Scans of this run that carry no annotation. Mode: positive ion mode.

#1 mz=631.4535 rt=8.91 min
peaks = [(195.102, 3), (279.236, 2), (317.208, 9), (319.224, 34), (320.226, 4), (321.241, 13), (331.192, 2), (333.204, 6), (335.220, 40), (336.222, 5), (337.235, 18), (338.237, 3), (339.250, 5), (349.196, 2), (351.217, 5), (352.223, 2), (353.230, 13), (354.235, 3), (443.315, 2), (477.323, 2), (531.372, 2), (611.427, 11), (612.435, 5), (613.447, 2), (615.458, 4), (628.419, 6), (629.439, 55), (631.454, 100)]

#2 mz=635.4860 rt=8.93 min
peaks = [(195.105, 1), (235.129, 1), (319.226, 6), (320.227, 6), (321.240, 7), (322.232, 1), (335.221, 18), (336.222, 4), (337.236, 10), (338.239, 2), (339.250, 9), (340.259, 2), (353.195, 1), (353.231, 5), (354.244, 1), (477.325, 2), (491.346, 1), (615.461, 3), (616.455, 1), (631.458, 2), (632.344, 1), (632.459, 34), (633.346, 1), (633.469, 48), (635.486, 100)]

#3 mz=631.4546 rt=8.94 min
peaks = [(195.100, 3), (235.140, 3), (279.230, 3), (293.213, 2), (315.187, 2), (317.211, 8), (318.209, 3), (319.226, 27), (320.230, 6), (321.238, 11), (333.208, 6), (335.219, 32), (336.224, 8), (337.236, 16), (338.240, 4), (339.254, 8), (349.198, 5), (351.216, 6), (352.221, 2), (353.230, 9), (354.235, 3), (611.430, 8), (612.433, 3), (613.438, 3), (628.412, 2), (629.435, 47), (631.455, 100)]

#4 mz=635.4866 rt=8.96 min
peaks = [(109.067, 1), (163.147, 1), (195.099, 2), (319.224, 4), (320.226, 2), (321.241, 5), (335.221, 9), (336.225, 4), (337.238, 15), (338.239, 4), (339.255, 4), (353.234, 4), (354.233, 2), (465.397, 2), (483.406, 2), (484.409, 1), (631.451, 2), (632.460, 18), (633.469, 30), (635.485, 100)]

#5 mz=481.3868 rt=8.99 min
peaks = [(137.092, 3), (481.386, 100)]

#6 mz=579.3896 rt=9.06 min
peaks = [(104.109, 5), (147.119, 4), (184.074, 48), (267.120, 4), (577.410, 6), (577.443, 8), (579.386, 100)]

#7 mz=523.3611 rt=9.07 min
peaks = [(184.075, 7), (209.079, 4), (313.276, 6), (521.347, 33), (523.360, 100)]

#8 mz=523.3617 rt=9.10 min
peaks = [(184.073, 6), (227.128, 4), (339.285, 3), (521.345, 7), (523.359, 100)]

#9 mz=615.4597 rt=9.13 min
peaks = [(279.234, 8), (317.200, 4), (319.223, 16), (337.204, 4), (481.385, 4), (597.450, 43), (598.457, 14), (599.455, 4), (612.433, 8), (613.441, 41), (615.458, 100)]

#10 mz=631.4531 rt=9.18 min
peaks = [(109.104, 4), (315.192, 3), (319.225, 8), (321.234, 6), (333.202, 9), (335.219, 11), (336.227, 4), (337.235, 8), (349.202, 7), (351.213, 15), (353.196, 17), (353.233, 20), (354.208, 4), (571.356, 5), (613.442, 10), (615.450, 3), (628.426, 16), (629.438, 26), (631.453, 100)]

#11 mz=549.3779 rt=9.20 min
peaks = [(547.359, 12), (549.377, 100)]

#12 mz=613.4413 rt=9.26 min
peaks = [(279.231, 4), (317.211, 22), (318.215, 5), (319.224, 9), (333.206, 6), (335.218, 13), (337.240, 4), (597.452, 5), (597.507, 3), (611.443, 19), (613.443, 100)]

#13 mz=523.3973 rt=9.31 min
peaks = [(522.538, 1), (522.600, 15), (523.397, 100), (523.601, 6)]

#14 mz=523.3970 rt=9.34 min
peaks = [(521.321, 4), (523.397, 100)]

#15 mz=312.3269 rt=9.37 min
peaks = [(88.077, 16), (312.327, 100)]

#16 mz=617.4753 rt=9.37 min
peaks = [(289.944, 3), (319.223, 8), (321.242, 4), (331.953, 6), (335.221, 6), (336.225, 3), (337.234, 3), (351.961, 6), (352.949, 2), (371.973, 3), (373.965, 3), (393.969, 15), (395.967, 3), (413.979, 9), (415.976, 10), (416.967, 4), (455.989, 11), (457.985, 5), (475.993, 13), (477.989, 23), (540.007, 66), (541.004, 4), (558.016, 23), (599.465, 14), (600.466, 7), (614.451, 11), (615.461, 38), (617.474, 100)]

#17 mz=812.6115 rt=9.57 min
peaks = [(184.074, 100), (185.080, 7), (631.567, 7), (686.608, 47), (687.610, 23), (690.647, 7), (754.534, 4), (809.578, 5), (812.615, 74)]

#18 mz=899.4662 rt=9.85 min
peaks = [(184.075, 100), (185.076, 7), (286.992, 32), (287.995, 2), (305.000, 5), (595.470, 9), (596.478, 3), (899.465, 48)]

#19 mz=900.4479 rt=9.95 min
peaks = [(184.074, 100), (185.076, 6), (286.990, 6), (303.986, 3), (305.983, 39), (306.982, 9), (595.471, 3), (596.479, 2), (736.534, 5), (898.725, 17), (900.447, 24)]

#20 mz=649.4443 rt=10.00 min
peaks = [(315.195, 10), (316.195, 2), (335.268, 1), (357.202, 1), (369.155, 1), (371.219, 3), (372.227, 1), (646.466, 1), (647.484, 4), (649.444, 100)]

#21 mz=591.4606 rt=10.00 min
peaks = [(195.098, 27), (277.220, 4), (317.212, 8), (335.220, 57), (336.228, 15), (588.427, 3), (589.438, 11), (589.483, 9), (591.457, 100)]

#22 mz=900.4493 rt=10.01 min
peaks = [(184.074, 100), (185.078, 4), (283.020, 3), (286.992, 5), (305.982, 42), (306.984, 6), (595.469, 2), (898.723, 14), (900.445, 22)]

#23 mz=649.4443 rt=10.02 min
peaks = [(121.102, 2), (275.206, 2), (315.195, 16), (316.201, 3), (335.256, 3), (371.219, 5), (613.435, 3), (646.477, 3), (647.480, 7), (649.446, 100)]

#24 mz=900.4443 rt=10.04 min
peaks = [(184.074, 100), (185.077, 7), (283.020, 6), (286.991, 4), (303.989, 2), (305.981, 33), (306.984, 7), (881.506, 2), (898.729, 16), (900.447, 24)]

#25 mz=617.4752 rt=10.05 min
peaks = [(125.990, 2), (195.100, 23), (196.105, 2), (269.939, 4), (289.947, 4), (317.211, 2), (329.959, 3), (331.952, 5), (335.221, 44), (336.225, 10), (337.230, 3), (339.251, 4), (351.958, 4), (353.957, 2), (393.973, 13), (413.977, 10), (415.971, 10), (416.959, 2), (455.988, 12), (457.986, 3), (475.994, 17), (477.989, 23), (520.011, 2), (540.005, 57), (541.014, 3), (558.015, 23), (615.457, 9), (617.476, 100)]

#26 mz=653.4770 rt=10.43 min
peaks = [(261.224, 3), (319.227, 16), (320.229, 4), (335.259, 3), (375.251, 5), (651.462, 3), (653.475, 100)]

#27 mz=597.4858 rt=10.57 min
peaks = [(93.070, 25), (95.086, 30), (121.099, 21), (133.101, 20), (149.132, 26), (199.051, 23), (217.062, 41), (235.073, 100), (317.213, 46), (319.227, 86), (320.229, 18), (341.205, 28), (595.473, 17), (597.480, 71)]

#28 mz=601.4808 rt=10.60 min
peaks = [(235.073, 2), (317.211, 2), (319.225, 16), (320.231, 3), (321.238, 2), (411.364, 3), (412.362, 1), (598.488, 4), (599.475, 3), (601.481, 100)]

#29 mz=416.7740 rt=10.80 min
peaks = [(123.081, 4), (150.068, 17), (151.075, 100), (152.083, 21), (164.083, 5), (165.093, 4), (177.091, 8), (191.106, 15)]

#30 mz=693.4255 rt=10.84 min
peaks = [(80.949, 18), (82.946, 12), (243.211, 7), (261.223, 9), (262.221, 7), (335.258, 5), (595.469, 25), (596.449, 5), (596.485, 6), (635.466, 100), (636.469, 38), (637.469, 10)]

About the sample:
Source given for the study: food metagenome
MS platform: maXis
Sample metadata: setting: solid material, frozen; material: Chia_seeds; method: C18 reverse phase UHPLC, ESI positive, Bruker maXis impact HD; food category: food_source_plant; extract: ethanol-water (19:1)
Dataset: GFOP - Food - Beverage - Data set 1
Repository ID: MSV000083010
